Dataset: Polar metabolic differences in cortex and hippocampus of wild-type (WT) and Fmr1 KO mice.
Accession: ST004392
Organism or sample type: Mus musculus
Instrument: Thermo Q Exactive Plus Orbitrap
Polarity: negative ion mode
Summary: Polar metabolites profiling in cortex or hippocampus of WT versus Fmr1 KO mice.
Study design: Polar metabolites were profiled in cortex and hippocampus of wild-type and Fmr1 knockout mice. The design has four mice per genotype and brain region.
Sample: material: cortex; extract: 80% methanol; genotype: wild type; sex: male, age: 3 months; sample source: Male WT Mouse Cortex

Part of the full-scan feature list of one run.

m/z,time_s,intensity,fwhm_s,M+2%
312.095,252,1.8e5,20,-
91.029,252,1.6e5,6,-
188.092,252,1.2e5,37,-
571.143,252,6.5e4,22,-
156.028,252,6.3e4,37,-
484.217,252,4.4e4,17,-
159.102,252,4.2e4,19,-
266.151,252,3.6e4,41,-
485.201,252,2.8e5,22,-
577.151,252,8.1e4,27,-
309.113,253,4.1e5,43,-
258.146,253,3.3e5,24,-
134.062,253,1.3e5,16,-
134.032,253,1.0e5,6,-
220.107,253,8.5e4,41,-
131.035,254,2.9e5,6,-
171.067,254,2.8e5,6,-
148.051,254,2.8e5,6,-
134.053,254,2.7e5,17,-
157.051,254,2.5e5,6,-
121.051,254,2.4e5,7,-
159.067,254,2.2e5,6,-
118.040,254,2.2e5,6,-
186.078,254,2.0e5,6,-
133.051,254,1.9e5,6,-
136.050,254,1.9e5,6,-
122.035,254,1.9e5,6,-
147.067,254,1.6e5,6,-
175.062,254,1.4e5,6,-
124.051,254,1.3e5,6,-
146.071,254,1.3e5,6,-
134.054,254,1.2e5,9,-
144.056,254,1.1e5,7,-
177.077,254,1.0e5,6,-
198.078,254,1.0e5,7,-
225.088,254,9.7e4,33,-
172.062,254,9.3e4,7,-
160.051,254,9.1e4,7,-
187.062,254,8.9e4,6,-
95.024,254,8.4e4,6,-
